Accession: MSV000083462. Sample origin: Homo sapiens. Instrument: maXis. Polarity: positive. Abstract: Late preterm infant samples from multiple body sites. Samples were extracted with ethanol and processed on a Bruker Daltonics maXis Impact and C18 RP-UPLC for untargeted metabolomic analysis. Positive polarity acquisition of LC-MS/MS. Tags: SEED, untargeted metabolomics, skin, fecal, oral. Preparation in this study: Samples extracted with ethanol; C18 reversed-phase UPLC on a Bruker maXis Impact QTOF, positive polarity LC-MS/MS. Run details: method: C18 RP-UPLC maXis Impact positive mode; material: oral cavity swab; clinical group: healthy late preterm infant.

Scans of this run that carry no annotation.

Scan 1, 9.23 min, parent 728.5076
117.0923 39
157.1050 16
175.1334 21
186.1244 15
215.1497 7
233.1762 11
313.2004 11
331.2140 15
337.1109 14
371.2456 10
389.2551 29
447.2986 44
448.3005 13
505.3378 28
506.3498 8
563.3830 35
619.4010 7
621.4213 16
622.4301 7
679.4636 18
680.4665 7
724.9846 9
725.5090 75
725.8405 64
726.1768 66
726.5119 41
726.8434 10
728.5072 999

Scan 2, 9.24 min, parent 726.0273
99.0804 246
115.0752 245
117.0921 944
157.1043 381
157.1237 553
175.1340 999
186.1258 576
233.1762 372
313.2024 402
331.2101 331
337.1085 432
371.2459 312
389.2535 931
390.2636 266
429.2807 254
447.2965 963
448.2982 286
505.3387 970
506.3441 263
563.3824 985
564.3836 230
621.4240 556
622.4276 238
679.4698 665
680.4684 250
723.4064 262
724.4078 318
724.4752 510

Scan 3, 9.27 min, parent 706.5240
79.0639 25
87.0444 122
88.0498 22
99.0816 89
101.0987 25
108.0862 207
115.0764 168
117.0927 270
118.0951 25
137.1089 89
157.1243 186
166.1313 60
175.1342 275
184.0757 35
215.1669 36
233.1783 80
337.1051 63
338.1079 21
365.1399 999
366.0900 24
366.1438 238
367.2745 67
425.3152 29
651.3562 33
652.3479 36
702.9678 40
703.4672 38
703.5360 32

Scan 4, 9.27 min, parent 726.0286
99.0808 176
115.0762 324
117.0921 999
157.1070 221
157.1243 289
175.1336 465
186.1259 461
233.1775 353
244.1704 162
291.2214 175
313.2015 173
331.2113 271
337.1071 682
371.2397 164
387.2391 143
389.2551 597
409.2698 143
447.2991 577
448.2981 147
505.3401 730
506.3414 255
563.3865 736
564.3738 229
621.4300 429
622.4250 163
679.4650 650
723.3975 162
724.4679 219

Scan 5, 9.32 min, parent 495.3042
336.8059 33
337.1090 26
495.3059 999

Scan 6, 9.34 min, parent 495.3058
143.1087 46
318.7932 58
336.8069 61
337.1064 79
495.3055 999

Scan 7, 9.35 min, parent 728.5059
115.0777 28
117.0902 31
157.1218 38
185.1208 22
186.1269 23
233.1789 21
313.2043 22
337.1110 71
387.2365 36
389.2567 29
445.2656 25
447.3033 30
505.3407 52
506.3385 23
563.3835 22
621.4264 31
679.4642 24
680.4715 22
725.4319 62
725.5063 635
725.7567 31
725.8394 662
726.1753 594
726.5034 302
726.7845 22
726.8514 57
726.9971 43
728.5060 999

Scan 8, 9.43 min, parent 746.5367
99.0815 230
108.0858 136
115.0758 285
117.0916 999
157.1046 341
157.1220 358
175.1344 644
186.1257 353
233.1768 423
313.2000 239
331.2132 241
371.2444 156
389.2545 725
390.2621 126
429.2914 133
445.2848 136
447.2977 883
448.2976 185
503.3234 171
505.3398 751
506.3455 209
563.3815 576
564.3828 218
621.4225 430
622.4297 132
679.4663 445
680.4662 133
737.5103 349

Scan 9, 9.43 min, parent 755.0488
81.0327 185
99.0794 300
115.0755 341
117.0911 927
157.1046 400
157.1237 389
175.1350 788
186.1252 670
215.1480 338
233.1773 365
244.1682 138
331.2146 446
337.1086 139
371.2422 202
389.2569 913
447.2979 798
448.2982 240
505.3387 999
506.3435 222
563.3838 762
564.3813 203
619.4101 144
621.4263 800
622.4241 316
679.4664 625
680.4736 240
737.5139 446
738.5132 257

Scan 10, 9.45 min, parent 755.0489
99.0799 235
115.0753 295
117.0921 813
157.1056 714
175.1348 716
186.1268 549
215.1492 243
233.1785 529
273.1905 181
313.2014 197
331.2104 396
389.2523 966
390.2583 170
445.2853 224
447.2954 999
448.2990 313
503.3214 171
505.3380 764
506.3491 368
561.3640 148
563.3787 838
564.3840 260
621.4244 749
622.4274 267
679.4659 551
680.4709 339
737.5076 530
738.5113 216

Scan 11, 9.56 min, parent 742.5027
87.0429 51
115.0752 31
117.0924 53
157.1179 24
175.1368 39
203.1301 31
233.1753 19
331.2130 21
337.1081 35
365.1407 30
387.2357 21
389.2532 34
417.2490 18
445.2776 39
447.2940 52
467.3243 21
563.3810 33
564.3794 19
591.3810 22
621.4249 41
679.4702 33
719.4969 24
737.5162 22
742.5021 999

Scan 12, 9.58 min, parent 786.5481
87.0431 11
115.0754 15
117.0911 64
137.1069 11
157.1050 18
157.1224 31
166.1262 11
175.1346 51
186.1232 27
233.1760 29
291.2228 14
313.2054 18
331.2116 21
337.1043 19
389.2517 34
445.2334 14
447.2959 31
448.2969 17
505.3362 47
506.3407 17
563.3832 38
564.3839 19
621.4200 48
679.4669 33
680.4696 17
737.4974 19
738.5152 11
786.5486 999

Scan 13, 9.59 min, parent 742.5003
87.0447 44
115.0755 29
117.0918 30
203.1284 33
260.2345 20
337.1086 37
447.2907 27
475.2957 22
621.4211 40
719.4998 28
737.5043 41
739.5172 27
742.5024 999

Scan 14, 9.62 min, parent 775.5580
99.0798 183
108.0865 155
115.0761 270
117.0917 999
157.1044 289
157.1224 306
175.1344 819
186.1261 302
233.1768 377
255.1588 110
291.2161 145
313.2027 212
331.2112 270
371.2455 158
389.2571 659
447.2961 805
448.3003 182
503.3181 136
505.3398 696
506.3457 159
563.3815 475
564.3849 170
621.4248 544
622.4229 185
679.4675 375
680.4731 121
737.5055 270
738.5136 109

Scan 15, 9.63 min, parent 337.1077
83.0894 28
121.1020 45
335.1839 53
337.1086 999

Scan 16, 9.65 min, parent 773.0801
87.0436 148
99.0804 341
108.0868 196
115.0752 426
117.0916 999
157.1057 400
157.1226 437
175.1339 770
186.1260 423
215.1648 152
233.1766 440
331.2151 490
389.2540 796
445.2784 170
447.2972 888
448.3014 172
503.3230 202
505.3381 814
506.3412 226
561.3656 152
563.3823 807
564.3869 260
621.4235 879
622.4229 181
679.4642 467
680.4644 180
737.5095 436
738.5118 154

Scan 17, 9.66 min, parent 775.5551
87.0447 166
99.0800 273
115.0759 502
117.0915 999
157.1070 333
157.1223 409
175.1336 944
186.1259 275
233.1761 428
255.1601 166
313.2027 228
331.2129 286
387.2418 171
389.2549 621
445.2792 215
447.2970 879
448.2975 168
503.3246 175
505.3385 724
506.3365 179
563.3784 621
564.3840 178
621.4255 625
622.4275 176
679.4691 500
680.4673 208
737.5101 349
738.5105 181

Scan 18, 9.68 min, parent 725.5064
99.0819 59
108.0869 70
115.0764 46
117.0919 67
157.1238 38
175.1333 48
186.1264 86
233.1777 68
337.1110 83
380.2474 55
389.2605 48
409.2734 92
438.2948 110
438.7937 69
447.2913 47
467.3106 116
467.8167 53
496.3348 119
496.8394 46
497.3533 38
525.8535 44
554.3796 60
554.8732 59
563.3674 38
583.4014 42
621.4251 51
679.4717 75
725.5058 999

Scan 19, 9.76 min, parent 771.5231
81.0315 22
87.0442 66
115.0759 83
117.0913 77
157.1242 31
175.1316 42
186.1277 24
200.1265 32
229.1436 20
233.1774 32
331.2127 29
337.1057 73
338.1079 22
359.2124 23
365.1385 31
389.2533 20
417.2517 32
447.2968 41
503.3233 39
505.3295 29
563.3801 33
621.4241 39
679.4589 45
680.4665 26
737.5071 33
748.5186 45
749.0203 20
771.5233 999

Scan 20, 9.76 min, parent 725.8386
99.0805 86
117.0916 201
137.1110 57
157.1242 138
175.1329 130
337.1167 85
380.2508 102
389.2561 63
409.2737 142
438.2874 83
438.7928 60
467.3193 84
467.8121 89
496.3196 57
496.8386 76
505.3413 76
525.8637 91
563.3789 55
621.4230 81
640.4288 58
679.4515 70
725.8375 999

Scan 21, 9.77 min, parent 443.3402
179.0673 72
315.1005 92
389.1796 110
441.3081 63
443.3388 999

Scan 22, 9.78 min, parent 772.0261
87.0470 49
99.0793 46
101.0995 37
115.0776 37
117.0915 149
175.1353 46
337.1071 36
389.2534 43
447.2964 84
475.2911 36
563.3802 62
621.4220 63
737.5159 50
748.5087 47
770.4922 52
772.0254 999

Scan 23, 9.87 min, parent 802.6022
99.0802 261
115.0755 514
117.0914 999
157.1046 415
157.1224 398
175.1340 831
186.1254 420
233.1763 459
313.2003 196
331.2124 281
389.2517 800
445.2794 335
447.2961 804
448.2976 239
503.3205 219
505.3398 813
506.3461 253
561.3630 208
563.3820 619
564.3844 210
621.4243 686
622.4271 207
679.4649 547
680.4688 234
737.5086 310
795.5557 325
800.5470 434
801.0477 334

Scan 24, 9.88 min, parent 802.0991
87.0442 152
99.0798 196
108.0866 177
115.0752 365
117.0919 999
157.1229 389
175.1339 667
186.1260 405
215.1465 161
233.1767 370
331.2133 179
371.2429 151
389.2542 569
447.2960 750
448.3016 151
503.3181 124
505.3385 597
561.3644 141
563.3813 503
564.3869 130
619.4048 121
621.4176 677
622.4271 136
679.4623 418
680.4743 171
737.5061 363
795.5491 228
800.5447 715

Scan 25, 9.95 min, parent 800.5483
87.0446 82
99.0823 96
115.0751 113
117.0921 197
157.1222 105
175.1349 185
186.1245 96
200.1203 69
215.1518 49
233.1772 83
371.2388 55
389.2498 140
417.2457 50
445.2785 77
447.2936 121
505.3362 125
506.3423 57
561.3647 42
563.3873 140
621.4247 169
679.4670 64
737.5035 47
744.8451 87
745.1935 53
745.5200 55
795.5569 60
796.5666 52
800.5457 999

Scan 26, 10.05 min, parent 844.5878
99.0807 30
115.0744 13
117.0913 36
157.1044 26
157.1218 17
175.1335 38
186.1251 51
233.1798 21
244.1678 15
273.1877 16
313.2038 14
331.2097 16
337.1079 22
389.2508 46
447.2982 57
503.3219 13
505.3366 38
506.3439 14
563.3812 51
564.3836 22
621.4245 49
679.4699 43
680.4698 31
737.5084 34
738.5114 14
795.5472 25
796.5574 22
844.5884 999

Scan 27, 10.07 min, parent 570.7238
87.0445 31
117.0918 32
155.0806 24
174.0740 40
203.0926 35
204.0923 24
209.0308 29
211.0300 20
232.1166 51
233.1103 31
247.0475 43
249.0628 74
251.0616 27
261.1087 30
261.1357 34
305.0948 36
307.1083 53
337.1081 40
365.1573 29
389.2563 64
423.1842 26
447.2978 37
481.2271 20
505.3337 51
539.2806 34
545.3748 21
563.3868 45
570.7247 999

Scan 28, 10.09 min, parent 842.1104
99.0809 234
115.0754 306
117.0908 999
157.1032 380
157.1229 463
175.1358 782
186.1250 568
215.1441 290
233.1746 265
244.1672 203
273.1886 292
337.1092 400
389.2565 506
390.2601 299
447.2965 843
505.3374 846
561.3643 218
563.3819 747
564.3882 190
619.4016 191
621.4237 757
622.4298 364
679.4686 797
680.4626 251
737.5100 581
738.5171 205
795.5461 559
796.5406 176

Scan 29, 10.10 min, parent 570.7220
115.9633 45
117.0897 42
174.0731 134
175.0662 32
203.0934 74
209.0343 69
232.1144 58
233.1159 79
247.0517 64
249.0646 102
331.2112 37
337.1092 33
365.1439 53
389.2577 47
423.1924 43
447.2975 71
496.3350 31
505.3427 48
563.3727 30
569.0515 32
570.7210 999

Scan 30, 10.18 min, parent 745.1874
99.0823 34
117.0923 52
157.1232 59
186.1264 36
233.1763 28
337.1092 57
342.2227 32
371.2462 41
380.2484 53
389.2533 65
409.2695 76
409.7693 30
438.2894 49
447.2946 90
467.3106 98
467.8145 30
496.3320 106
496.8382 48
505.3394 52
525.3523 88
525.8582 42
554.3753 31
563.3711 47
621.4156 59
679.4788 53
737.5029 82
738.5181 38
745.1880 999

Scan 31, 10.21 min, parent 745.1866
117.0908 65
157.1063 36
215.1467 46
232.1148 34
313.2057 35
337.1092 41
351.2169 36
380.2479 54
389.2526 101
409.2692 56
409.7747 31
438.2904 93
447.2930 75
467.3169 116
487.3278 31
496.3343 102
505.3305 42
525.8518 48
554.3762 64
554.8817 39
563.3724 41
583.3951 40
612.4240 38
621.4216 61
679.4598 97
680.4650 39
737.4978 75
745.1871 999

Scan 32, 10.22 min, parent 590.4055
155.0803 34
157.1035 22
174.0734 60
175.0728 22
175.1324 33
209.0321 47
249.0639 41
262.1314 25
313.1960 29
337.1045 41
365.1469 31
371.2392 19
380.7616 20
389.2471 47
409.2740 25
447.2952 66
467.3075 19
481.2349 28
505.3429 48
506.3381 21
587.4311 20
590.4048 999

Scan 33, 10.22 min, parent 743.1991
115.0778 290
117.0916 699
175.1336 364
186.1261 527
233.1762 357
244.1660 331
337.1089 810
380.2487 719
389.2511 699
409.2742 999
409.7723 329
438.2902 846
438.7933 550
447.2935 741
467.3127 856
467.8198 474
496.3363 375
496.8427 538
505.3403 828
525.3505 489
554.3816 341
554.8749 293
563.3732 683
621.4200 372
622.4233 301
679.4590 813
737.5002 711
738.5153 362

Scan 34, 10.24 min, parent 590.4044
115.0739 23
117.0902 16
174.0716 28
191.0232 15
203.0945 47
204.0932 28
207.0211 13
209.0314 14
232.1178 26
233.1136 14
249.0641 54
261.1376 18
289.0918 12
307.1093 24
337.1135 16
351.2330 15
367.1464 20
371.2451 17
389.2572 34
409.2762 17
423.1943 13
438.2961 20
438.7961 23
447.2952 37
483.2289 14
505.3393 31
563.3721 29
590.4051 999

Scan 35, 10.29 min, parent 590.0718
117.0898 19
154.0610 14
174.0730 50
175.0732 15
203.0946 47
209.0356 25
232.1149 27
233.1106 13
247.0476 13
249.0663 19
261.1361 33
305.0939 12
307.1050 24
313.1972 18
331.2114 24
337.1080 13
365.1443 24
367.1413 14
371.2421 13
380.2411 15
389.2552 39
409.2669 24
438.2877 14
447.2911 44
505.3361 40
539.2776 19
563.3745 34
590.0695 999

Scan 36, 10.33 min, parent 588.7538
115.0763 268
117.0903 590
174.0755 671
175.0706 374
186.1262 431
203.0915 413
204.0935 297
232.1161 999
233.1141 297
251.0597 399
301.1799 304
319.1849 332
331.2075 279
337.1092 293
351.7363 279
365.1458 335
371.2440 279
380.2509 381
389.2541 756
409.2722 297
438.2947 530
447.3009 752
467.3105 399
505.3434 395
558.0180 526
563.3821 399

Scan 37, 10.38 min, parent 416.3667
150.0691 200
151.0764 999
152.0807 127
177.0940 89
191.1085 141
416.3691 191

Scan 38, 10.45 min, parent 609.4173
117.0923 43
155.0795 19
174.0752 29
175.0714 20
186.1256 15
203.0944 45
209.0319 20
232.1143 33
249.0628 34
261.1355 19
262.1381 16
313.2010 27
331.2088 18
380.2481 33
389.2544 60
409.2697 40
438.2931 31
445.2832 15
447.2929 73
448.2961 25
467.3185 29
496.3337 26
505.3373 55
506.3342 15
554.3790 17
563.3782 36
597.3168 15
609.4167 999

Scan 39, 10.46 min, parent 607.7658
81.0313 243
117.0908 448
155.0793 272
174.0702 432
175.1318 251
203.0942 294
204.0930 237
232.1148 345
233.1773 256
247.0531 262
249.0662 335
261.1371 395
313.2008 300
331.2114 275
365.1448 288
371.2369 257
380.2458 307
389.2544 880
409.2645 421
409.7693 326
438.2918 607
438.7901 367
447.2966 999
467.3134 318
496.8379 243
505.3341 519
554.8707 316
563.3835 799

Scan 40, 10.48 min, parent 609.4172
99.0814 19
117.0931 17
157.1056 25
174.0731 59
175.1329 17
203.0957 38
204.0919 17
209.0344 21
232.1140 28
247.0452 19
249.0637 28
261.1372 20
313.2011 21
331.2124 24
365.1485 20
371.2479 23
380.2470 21
389.2505 50
409.2718 27
409.7708 32
423.1923 18
438.2905 30
447.2960 67
467.8134 24
496.3378 26
505.3374 74
563.3829 56
609.4171 999

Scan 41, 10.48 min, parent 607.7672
117.0906 575
155.0781 280
174.0728 593
175.1333 510
203.0938 426
204.0941 230
232.1153 534
249.0641 347
261.1345 240
313.2015 246
331.2115 377
351.2268 264
371.2429 225
380.2498 473
389.2505 711
390.2503 222
409.2656 412
409.7663 288
438.2869 390
438.7909 267
447.2957 999
448.2958 339
467.3127 874
467.8188 244
496.3416 380
505.3365 503
525.3543 264
563.3789 587

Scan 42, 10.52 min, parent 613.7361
155.0800 126
174.0728 292
175.0699 77
183.0777 87
203.0947 181
207.0154 81
209.0313 127
211.0297 67
232.1152 77
233.1158 65
247.0491 179
249.0628 211
251.0609 109
261.1337 96
307.1029 167
365.1484 94
389.2534 77
423.1935 88
447.2957 166
481.2331 134
505.3342 116
563.3743 255
597.3184 87
609.7495 108
610.0869 586
610.4197 999
610.7543 370
611.0775 65

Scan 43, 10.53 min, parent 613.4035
99.0799 39
117.0909 34
155.0788 44
174.0724 89
203.0929 49
207.0148 29
209.0325 65
232.1150 50
247.0482 50
249.0650 93
261.1373 53
307.1071 63
331.2173 29
347.1339 32
365.1463 57
389.2517 46
423.1916 45
447.2938 57
481.2369 56
505.3407 47
563.3813 76
597.3245 34
609.4184 39
609.7509 486
610.0871 999
610.4192 569
610.7567 173
611.0913 39

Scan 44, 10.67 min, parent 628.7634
117.0918 42
157.1246 19
174.0747 27
175.1341 37
186.1252 37
203.0948 31
204.0916 22
233.1119 21
249.0648 22
261.1358 24
317.1727 21
331.2098 25
371.2395 21
380.2477 35
389.2502 57
409.2720 38
409.7708 24
438.2857 27
447.2975 85
467.3094 47
467.8105 22
496.3313 33
505.3387 61
525.3526 20
554.3657 21
563.3792 59
621.4223 78
628.7651 999

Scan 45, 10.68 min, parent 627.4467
115.0765 125
117.0920 266
157.1031 167
174.0730 122
175.1354 184
186.1260 123
203.0922 180
232.1149 128
233.1757 131
313.2018 148
351.2268 124
380.2481 140
389.2513 448
409.2748 271
438.2886 235
438.7945 154
447.2950 281
467.3134 196
467.8170 130
496.3365 240
505.3380 279
506.3377 145
525.3508 209
563.3804 328
621.4229 331
622.4312 162
624.0355 999
625.0420 147

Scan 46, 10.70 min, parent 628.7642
115.0755 20
117.0928 34
174.0737 31
175.1329 28
186.1253 19
203.0932 21
232.1144 22
249.0655 23
313.2000 24
331.2100 26
351.2278 21
371.2406 20
380.2459 39
389.2519 63
409.2714 51
409.7693 29
438.2885 44
447.2934 74
448.2996 21
467.3098 39
496.3301 26
505.3322 70
525.3551 19
554.3740 18
563.3816 62
621.4208 68
622.4248 24
628.7645 999

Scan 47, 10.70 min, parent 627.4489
115.0743 151
117.0916 446
174.0729 276
175.1337 336
186.1241 198
203.0950 210
232.1144 242
313.1995 316
331.2098 196
371.2451 178
380.2489 359
389.2526 486
409.2698 402
409.7708 217
438.2893 361
438.7947 150
447.2944 587
448.2965 190
467.3118 315
496.3311 175
505.3342 352
525.3521 209
554.3763 159
563.3788 524
621.4211 498
622.4265 236
624.0383 999
625.0386 238

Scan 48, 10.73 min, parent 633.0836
174.0725 123
175.0719 56
203.0917 110
204.0943 57
207.0176 65
209.0305 85
232.1154 162
233.1105 68
247.0504 87
249.0630 146
261.1356 75
307.1048 146
365.1509 109
367.1418 60
389.2593 55
423.1857 90
447.2985 107
481.2290 126
505.3376 145
539.2699 85
563.3812 116
597.3198 76
621.4221 104
629.0969 60
629.4335 911
629.7658 999
630.1002 332
630.4276 84

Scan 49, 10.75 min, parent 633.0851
174.0748 145
175.0721 68
203.0941 181
204.0915 93
209.0344 71
232.1138 75
233.1123 82
247.0512 109
249.0634 156
251.0598 89
261.1338 73
307.1042 127
309.1023 65
365.1479 132
423.1906 110
447.2979 106
481.2302 84
505.3342 108
539.2660 85
563.3781 105
621.4223 143
622.4269 69
628.7701 73
629.0976 94
629.4323 789
629.7685 999
630.1010 335
630.4373 106

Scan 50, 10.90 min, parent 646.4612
115.0754 229
117.0921 323
157.1215 340
175.1339 579
186.1254 452
233.1742 305
337.1056 998
351.2295 267
371.2434 299
380.2465 321
389.2539 885
409.2698 575
409.7684 222
438.2926 594
438.7891 352
447.2923 999
448.2976 225
467.3074 414
467.8179 308
496.3307 378
505.3381 802
506.3355 236
525.3527 260
554.3798 267
563.3756 592
564.3798 219
621.4162 553
622.4219 263

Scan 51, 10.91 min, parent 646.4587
115.0746 369
117.0916 653
157.1032 311
175.1340 313
232.1166 345
313.2002 489
331.2073 230
337.1064 920
351.2266 245
371.2420 340
389.2519 725
390.2600 235
409.2677 694
438.2931 524
438.7903 406
447.2936 999
467.3141 558
467.8130 341
496.3355 414
496.8340 267
503.3224 234
505.3372 755
506.3425 260
525.3578 409
563.3774 883
564.3828 269
621.4242 771
622.4268 305
